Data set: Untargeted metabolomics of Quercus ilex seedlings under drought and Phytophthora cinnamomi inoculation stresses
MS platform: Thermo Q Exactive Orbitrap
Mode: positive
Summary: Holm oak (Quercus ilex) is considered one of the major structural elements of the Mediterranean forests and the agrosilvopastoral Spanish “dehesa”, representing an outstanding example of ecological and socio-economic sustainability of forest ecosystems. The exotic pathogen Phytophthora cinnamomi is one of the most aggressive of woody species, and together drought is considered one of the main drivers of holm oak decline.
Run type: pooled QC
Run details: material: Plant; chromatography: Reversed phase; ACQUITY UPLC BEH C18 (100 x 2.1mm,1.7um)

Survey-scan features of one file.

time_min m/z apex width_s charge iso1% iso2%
6.18 125.0958 1.6e6 5 - - -
6.18 489.2296 1.5e6 4 1 28 -
6.19 209.0804 5.5e6 5 1 11 -
6.19 447.1827 3.8e6 3 1 19 -
6.19 191.1037 3.1e6 3 - - -
6.19 507.2214 1.9e6 9 1 33 -
6.19 485.1984 1.5e6 5 1 28 -
6.20 181.0855 1.2e7 3 1 10 -
6.20 213.1117 7.8e6 3 1 13 -
6.20 265.1404 7.5e6 3 1 15 -
6.20 195.1013 7.3e6 3 1 12 -
6.20 227.1272 7.2e6 3 1 13 -
6.20 311.1483 6.2e6 3 1 21 -
6.20 329.1588 3.9e6 3 1 17 -
6.20 283.0484 2.7e6 3 1 12 -
6.20 199.0961 2.7e6 3 1 13 -
6.20 477.2108 2.3e6 3 1 32 -
6.20 579.2019 2.1e6 3 1 34 -
6.20 291.0983 1.8e6 3 2 35 -
6.20 260.1851 1.8e6 3 - - -
6.20 216.1226 9.1e6 3 1 12 -
6.20 135.0801 6.0e6 3 1 9 -
6.20 560.2691 3.2e6 3 1 30 -
6.20 397.2189 2.1e6 3 1 22 -
6.20 153.0907 2.0e6 4 - - -
6.20 213.1844 1.9e6 3 - - -
6.20 177.1634 1.9e6 3 1 14 -
6.21 225.1480 7.0e6 4 1 13 -
6.21 473.1984 1.9e6 4 1 23 39
6.21 411.1981 1.3e6 5 - - -
6.22 211.0934 4.8e6 3 1 10 -
6.22 503.2087 3.2e6 3 1 24 -
6.22 471.2190 2.1e6 7 1 23 -
6.22 217.1430 1.7e6 3 - - -
6.22 220.1303 1.6e6 3 - - -
6.22 699.2823 1.4e6 3 1 33 -
6.22 325.1275 1.4e6 5 - - -
6.22 563.2088 6.7e6 2 1 27 -
6.22 463.3245 6.2e6 3 1 26 -
6.22 165.0907 4.2e6 3 1 11 -
6.22 441.3426 3.4e6 3 1 27 -
6.22 131.0489 2.0e6 9 - - -
6.22 461.1983 1.9e6 3 1 18 -
6.23 247.1300 4.0e6 4 1 15 -
6.23 241.1430 2.3e6 3 1 14 -
6.24 249.1456 2.7e6 4 1 14 -
6.24 227.1637 2.1e6 4 1 15 -
6.24 453.1723 1.4e6 4 - - -
6.25 373.2215 1.2e7 3 1 21 -
6.25 487.2141 1.1e7 4 1 25 -
6.25 395.2034 9.4e6 3 1 20 -
6.25 207.1376 9.2e6 4 1 15 -
6.25 109.1010 8.9e6 4 1 8 -
6.25 517.2246 3.9e6 4 1 25 -
6.25 193.1584 2.4e6 3 1 16 -
6.25 155.1063 2.4e6 3 - - -
6.25 505.2038 1.7e6 3 1 23 -
6.25 113.0594 1.3e6 3 - - -
6.25 165.1271 6.3e6 3 1 13 -
6.25 211.1689 5.8e6 3 - - -
6.25 171.1376 3.2e6 8 1 13 -
6.25 404.2272 2.6e6 3 1 22 -
6.25 465.2323 1.9e6 3 1 25 -
6.25 189.1270 1.6e6 4 - - -
6.25 378.2480 1.5e6 3 - - -
6.26 473.3390 7.4e6 2 2 57 -
6.26 378.2358 5.9e6 2 1 17 -
6.26 333.1903 4.7e6 3 1 18 -
6.26 399.2710 3.8e6 4 1 23 -
6.26 350.2167 3.8e6 3 1 17 -
6.26 356.2537 3.4e6 3 1 17 -
6.26 449.1070 1.8e6 3 1 25 -
6.26 495.2426 1.8e6 4 1 24 -
6.26 575.2665 1.5e6 2 1 33 -
6.26 475.2141 5.5e6 2 1 20 -
6.26 223.1326 2.1e6 3 - - -
6.27 462.3479 1.0e7 3 2 52 -
6.27 769.2661 1.8e6 3 1 37 -
6.27 407.7917 1.8e6 2 2 46 -
6.27 396.8009 7.0e6 3 2 47 -
6.27 453.2322 2.8e6 3 1 20 -
6.27 216.1954 2.1e6 4 - - -
6.28 269.0692 6.0e6 3 1 13 -
6.28 149.0958 1.1e7 3 1 10 -
6.28 139.1115 1.0e7 3 1 10 -
6.28 75.4987 3.7e6 1 - - -
6.28 109.0646 2.9e6 5 - - -
6.28 105.0697 2.8e6 5 - - -
6.28 170.1536 2.4e6 5 - - -
6.28 199.1325 1.9e6 3 - - -
6.28 81.0696 1.6e6 4 - - -
6.29 368.2186 5.2e6 3 - - -
6.29 125.0595 3.2e6 3 - - -
6.29 371.2156 1.3e6 2 - - -
6.29 93.0697 5.2e6 5 - - -
6.29 331.2539 2.4e6 3 - - -
6.29 75.6117 2.3e6 2 - - -
6.29 458.7695 2.0e6 2 2 57 -
6.29 78.0541 1.9e6 4 - - -
6.29 78.0528 1.8e6 4 - - -
6.30 75.5002 7.2e6 3 - - -
6.30 696.5371 7.0e6 3 1 44 10
6.30 75.4989 5.9e6 3 - - -
6.30 77.9427 5.9e6 4 - - -
6.30 77.9414 5.2e6 4 - - -
6.30 366.7143 4.6e6 3 1 25 -
6.30 698.4841 3.9e6 2 2 70 -
6.30 382.7278 3.3e6 3 2 51 -
6.30 717.4662 2.6e6 3 1 46 -
6.30 85.0635 2.4e6 3 - - -
6.30 369.2162 1.5e6 3 2 72 -
6.30 362.2406 1.2e7 4 2 43 -
6.30 367.2170 3.9e6 3 2 30 -
6.30 724.5685 3.6e6 4 1 43 -
6.30 368.7206 2.4e6 3 - - -
6.30 211.1298 2.3e6 3 - - -
6.30 114.0912 2.2e6 3 - - -
6.30 75.6104 2.1e6 2 - - -
6.31 401.1587 9.0e6 3 1 22 -
6.31 441.1511 3.6e6 3 1 27 -
6.31 95.0853 1.9e6 5 - - -
6.31 235.1326 1.9e6 3 1 20 -
6.31 419.1694 4.9e6 3 1 27 -
6.31 265.1066 3.0e6 4 1 19 -
6.32 253.1430 6.7e6 3 1 16 -
6.32 167.1427 4.0e6 3 1 11 -
6.32 271.1535 3.9e6 3 1 16 -
6.32 306.1907 2.4e6 3 1 23 -
6.32 255.0899 6.8e6 5 1 13 -
6.32 217.1220 1.3e6 3 - - -
6.33 491.1176 4.0e6 3 1 22 -
6.33 97.0646 2.8e6 3 - - -
6.33 287.0545 1.6e6 3 - - -
6.34 191.1427 4.8e6 3 1 15 -
6.34 513.0996 1.7e6 3 1 21 -
6.34 371.2057 1.3e6 3 - - -
6.34 433.2058 1.5e6 10 - - -
6.35 447.1829 3.7e6 3 1 18 -
6.35 669.2720 2.7e6 3 1 35 -
6.36 225.1481 3.0e6 4 1 15 -
6.36 371.1480 2.4e6 8 - - -
6.36 202.1434 3.1e6 3 - - -
6.36 247.1300 3.1e6 3 1 17 -
6.36 123.0802 1.7e6 5 - - -
6.36 567.2039 1.5e6 3 1 40 -
6.37 471.2192 5.0e6 3 1 23 -
6.37 389.1588 4.2e6 4 1 22 -
6.37 595.2350 3.7e6 3 1 29 -
6.37 241.1430 2.7e6 3 1 15 -
6.37 413.2139 2.7e6 3 1 19 -
6.37 731.5030 2.3e6 3 1 42 -
6.37 339.2511 2.0e6 3 2 36 -
6.37 511.1783 1.4e6 3 - - -
6.37 407.1693 1.3e6 3 1 23 -
6.37 399.2710 6.9e6 4 1 21 -
6.37 323.2576 2.9e6 3 1 23 -
6.37 515.2454 2.5e6 3 1 26 -
6.37 609.2297 2.2e6 3 1 33 -
6.37 429.1513 1.5e6 3 1 23 -
6.37 385.1826 1.3e6 3 - - -
6.38 251.1613 6.7e6 3 1 15 -
6.38 211.1689 6.4e6 3 1 14 -
6.38 509.1622 2.7e6 3 1 26 -
6.38 473.1985 4.4e6 3 1 24 -
6.38 335.1331 2.3e6 4 - - -
6.38 209.1144 2.1e6 3 - - -
6.38 267.1562 2.0e6 3 1 15 -
6.39 489.2299 4.0e6 4 1 23 -
6.39 511.1414 3.1e6 3 1 24 -
6.39 183.1377 1.5e6 3 - - -
6.39 349.1488 1.4e6 4 - - -
6.39 533.2342 4.2e6 2 1 28 -
6.39 487.2141 3.0e6 6 - - -
6.39 211.1300 3.0e6 3 1 11 -
6.39 145.0857 2.5e6 4 - - -
6.39 341.1378 1.8e6 3 1 16 -
6.39 521.1986 1.4e6 7 1 34 -
6.40 639.2399 3.3e6 3 1 37 -
6.40 523.1778 1.8e6 3 1 26 -
6.40 597.2123 1.7e6 3 1 25 -
6.41 247.0937 8.8e6 3 1 13 -
6.41 229.0856 5.4e6 3 1 15 -
6.41 509.2584 3.7e6 3 1 23 -
6.41 415.1721 2.3e6 2 1 25 -
6.41 399.2349 2.0e6 3 1 22 -
6.41 563.2453 1.5e6 2 1 31 -
6.41 526.2850 1.4e6 3 1 35 -
6.42 351.2249 3.8e6 3 1 16 -
6.42 397.2190 3.3e6 3 1 22 -
6.42 329.2429 2.8e6 3 1 19 -
6.42 195.1741 1.7e6 3 1 17 -
6.42 213.1845 1.7e6 3 - - -
6.42 427.1931 4.7e6 4 1 22 -
6.42 269.0692 2.1e6 3 - - -
6.43 185.1170 2.1e6 3 - - -
6.43 111.0802 1.5e6 4 - - -
6.44 507.1829 1.1e7 3 1 28 5
6.44 502.2274 1.6e6 3 1 20 -
6.44 611.1386 3.0e6 3 1 35 -
6.44 129.0543 2.3e6 4 - - -
6.44 633.1204 1.4e6 3 1 38 -
6.45 234.2059 1.5e6 3 - - -
6.45 240.1566 7.3e6 3 1 11 -
6.45 609.2296 7.1e6 3 1 34 8
6.45 529.8810 6.9e6 3 2 58 -
6.45 227.1637 6.8e6 3 1 13 -
6.45 518.8900 5.6e6 3 2 61 -
6.45 359.1482 5.5e6 3 1 20 -
6.45 491.1175 4.4e6 3 1 21 -
6.45 172.1328 4.4e6 3 1 9 -
6.45 389.1587 3.8e6 3 1 25 -
6.45 244.1903 3.4e6 3 1 14 -
6.45 361.1639 3.1e6 3 1 20 -
6.45 272.2215 3.0e6 3 1 17 -
6.45 491.1880 2.9e6 4 1 24 -
6.45 513.0995 2.8e6 3 1 25 -
6.45 186.1485 2.1e6 3 - - -
6.45 371.2057 1.5e6 3 - - -
6.45 406.2428 1.4e6 3 - - -
6.46 187.1325 2.1e6 5 - - -
6.46 537.1933 5.7e6 3 1 25 -
6.46 464.3336 2.9e6 3 2 53 -
6.46 503.2455 2.3e6 4 1 28 -
6.46 399.1407 2.2e6 3 1 22 -
6.46 545.2195 2.1e6 3 1 24 41
6.46 377.1588 1.8e6 3 1 20 -
6.47 453.3427 4.5e6 3 2 55 -
6.47 345.1691 1.8e6 3 1 21 -
6.47 377.2891 1.4e6 6 - - -
6.47 109.1010 8.0e6 4 1 9 -
6.47 529.2038 5.0e6 3 1 29 -
6.47 327.1584 2.2e6 3 1 20 -
6.47 457.2038 1.6e6 3 1 22 -
6.48 155.1063 7.4e6 3 1 10 -
6.48 183.1013 6.8e6 3 1 11 -
6.48 371.1670 4.5e6 5 - - -
6.48 137.0958 4.0e6 3 1 10 -
6.48 393.1876 3.4e6 3 1 21 -
6.48 197.1170 2.6e6 3 1 12 -
6.48 137.1322 2.4e6 9 1 11 -
6.48 215.1275 2.2e6 3 - - -
6.48 218.1383 1.9e6 3 - - -
6.48 331.1745 1.4e6 4 - - -
6.48 567.2404 2.9e6 3 1 25 -
6.48 287.1249 2.4e6 3 1 19 -
6.49 399.2710 6.2e6 5 1 22 -
6.49 267.1199 9.6e6 3 1 13 -
6.49 227.1273 5.1e6 3 1 14 -
6.49 177.1634 2.7e6 3 - - -
6.49 397.2190 2.4e6 3 1 20 -
6.49 195.1740 1.7e6 3 - - -
6.51 427.1931 4.0e6 3 - - -
6.51 195.1351 2.9e6 3 1 11 -
6.51 155.1427 2.7e6 3 1 10 -
6.51 129.0543 2.3e6 3 - - -
6.51 453.1723 1.7e6 5 1 22 -
6.51 399.1983 1.7e6 3 1 19 -
6.52 487.2141 7.8e6 4 1 23 -
6.52 221.1896 1.7e6 3 1 14 -
6.52 203.1791 4.3e6 3 1 15 -
6.52 555.2767 3.6e6 3 1 30 -
6.52 239.2001 2.2e6 3 1 19 -
6.52 613.2457 1.8e6 3 1 33 -
6.53 519.2192 3.8e6 3 1 27 -
6.53 571.2350 1.6e6 3 1 31 -
6.53 241.2031 2.2e6 3 2 30 -
6.54 509.1986 1.4e6 3 1 25 -
6.54 125.9860 3.7e6 19 - - -
6.55 490.2275 1.2e7 2 1 25 4
6.55 455.1894 6.0e6 3 1 23 -
6.55 207.1377 5.8e6 3 - - -
6.55 401.2867 4.5e6 7 1 22 -
6.55 335.1330 4.1e6 3 1 15 -
6.55 145.0856 3.5e6 3 - - -
6.55 531.2193 3.3e6 3 1 32 -
6.55 229.1195 3.2e6 3 1 13 -
6.55 609.2296 2.7e6 2 1 31 -
6.55 256.0775 2.4e6 2 2 22 -
6.55 511.1570 1.6e6 2 1 25 -
6.55 191.0910 1.5e6 3 - - -
6.55 441.2088 1.4e6 4 1 20 -
6.55 559.2350 1.3e6 4 - - -
6.55 349.1487 2.9e6 3 1 18 -
6.55 247.1300 2.8e6 3 1 15 -
6.55 467.2481 2.8e6 3 1 24 -
6.55 129.0543 2.4e6 2 - - -
6.55 526.2636 1.3e6 3 1 35 -
6.56 355.1721 7.5e6 3 1 20 -
6.56 576.4085 3.7e6 2 1 31 -
6.56 333.1903 1.9e6 3 - - -
6.56 211.0961 1.7e6 4 - - -
6.56 277.7169 1.5e6 3 - - -
6.56 151.1114 6.8e6 3 1 14 -
6.56 271.0848 3.5e6 3 1 13 -
6.56 147.0437 3.1e6 5 1 13 -
6.56 439.2818 2.2e6 2 1 29 -
6.56 133.1009 2.2e6 3 - - -
6.56 254.2110 2.1e6 3 - - -
6.56 345.1535 1.5e6 3 - - -
6.57 201.1482 9.0e6 3 1 15 -
6.57 109.0646 2.7e6 3 - - -
6.57 379.3047 2.6e6 4 1 27 -
6.57 125.0959 2.3e6 3 - - -
6.57 183.1376 2.1e6 3 - - -
6.57 417.2985 2.0e6 2 1 30 -
6.57 187.1325 2.0e6 3 - - -
6.58 165.1271 7.9e6 3 1 13 -
6.58 401.1580 1.6e6 4 - - -
6.58 361.2940 1.5e6 3 - - -
6.58 423.2556 5.2e6 3 2 84 -
6.58 809.6210 4.1e6 4 1 53 12
6.58 90.5059 3.8e6 4 - - -
6.58 90.5076 3.6e6 4 - - -
6.58 88.0635 3.3e6 3 - - -
6.58 88.0651 3.1e6 3 - - -
6.58 99.1990 3.1e6 3 - - -
6.58 811.5679 2.6e6 3 2 79 -
6.58 419.3292 2.4e6 4 2 50 -
6.58 439.7717 2.2e6 3 2 28 -
6.58 129.0543 2.1e6 3 - - -
6.58 90.6173 1.6e6 4 - - -
6.58 90.6191 1.6e6 4 - - -
6.58 830.5496 1.5e6 3 - - -
6.58 88.1766 1.4e6 3 - - -
6.59 424.7607 5.0e6 3 2 59 -
6.59 393.0917 1.3e6 3 - - -
6.59 419.7852 2.4e6 5 - - -
6.59 449.7669 1.3e6 3 2 36 -
6.60 416.7775 5.5e6 3 - - -
6.60 439.2686 3.6e6 3 1 17 -
6.60 427.7567 1.4e6 3 2 53 -
6.61 523.2741 4.1e6 3 1 26 -
6.61 575.4317 2.3e6 3 2 72 -
6.61 837.6522 2.1e6 4 1 50 -
6.61 193.1196 7.1e6 5 1 11 -
6.61 546.2593 1.5e6 5 - - -
6.63 545.2559 4.5e6 7 - - -
6.63 247.1300 4.4e6 3 1 13 -
6.63 242.1746 1.5e6 3 - - -
6.63 509.8847 2.6e6 3 2 57 -
6.63 129.0543 2.3e6 3 - - -
6.63 469.3376 1.4e6 3 1 29 -
6.64 225.1481 3.4e6 3 1 13 -
6.64 491.3195 2.1e6 2 1 25 -
6.64 359.1482 2.9e6 3 1 21 -
6.64 395.7929 2.1e6 3 2 56 -
6.64 361.1639 1.9e6 3 1 22 -
6.64 389.1589 1.8e6 3 1 28 -
6.64 501.2298 1.5e6 3 1 30 -
6.64 844.5867 1.5e6 3 1 50 -
6.64 350.2167 1.4e6 3 - - -
6.64 520.8755 1.4e6 3 2 67 -
6.65 249.1456 8.9e6 6 1 14 -
6.65 179.1427 5.2e6 6 1 13 -
6.65 487.2140 4.4e6 4 1 23 -
6.65 561.2296 3.2e6 4 1 29 -
6.65 193.0856 2.8e6 6 - - -
6.65 609.2296 2.8e6 3 1 38 -
6.65 171.1376 2.0e6 3 - - -
6.65 195.1350 1.9e6 3 - - -
6.65 333.1901 1.9e6 4 1 19 -
6.65 529.1668 1.4e6 3 1 27 -
6.65 153.0907 1.3e6 4 - - -
6.65 272.2215 1.3e6 3 - - -
6.66 137.1322 3.3e6 3 1 12 -
6.66 167.0699 2.6e6 4 1 11 -
6.66 211.0963 1.6e6 5 - - -
6.66 445.1824 1.6e6 3 1 25 -
6.66 535.2506 1.3e6 3 - - -
6.66 399.2709 5.5e6 3 1 23 -
6.66 611.2453 4.8e6 3 1 33 8
6.66 441.2086 2.0e6 3 1 21 -
6.67 211.1688 4.1e6 4 1 14 -
6.67 251.1612 4.0e6 3 1 16 -
6.68 250.0775 3.6e6 3 2 27 -
6.68 379.3047 3.0e6 13 1 23 -
6.68 835.3133 2.0e6 3 1 46 -
6.68 607.2136 3.5e6 3 1 34 -
6.68 129.0542 2.5e6 2 - - -
6.68 455.1879 2.4e6 7 1 22 -
6.68 265.1404 2.4e6 3 1 18 -
6.68 255.2141 1.3e6 5 - - -
6.69 397.1830 2.8e6 3 1 21 -
6.69 391.1355 2.1e6 3 1 24 -
6.69 354.1505 1.7e6 3 - - -
6.69 478.2273 1.1e7 3 1 23 5
6.69 439.2809 1.0e7 3 1 29 5
6.69 325.1318 3.8e6 3 1 16 -
6.69 340.0961 3.4e6 3 1 20 -
6.69 119.0852 3.2e6 3 - - -
6.69 308.0699 2.5e6 3 - - -
6.69 233.1507 2.3e6 3 1 21 -
6.69 107.0489 2.2e6 3 - - -
6.69 577.2244 2.0e6 3 1 31 -
6.69 115.0540 1.8e6 3 - - -
6.69 309.1541 1.6e6 3 - - -
6.70 228.1267 7.0e6 2 2 31 -
6.70 147.1165 6.2e6 3 1 13 -
6.70 105.0696 4.9e6 3 1 10 -
6.70 122.0723 4.3e6 3 1 14 -
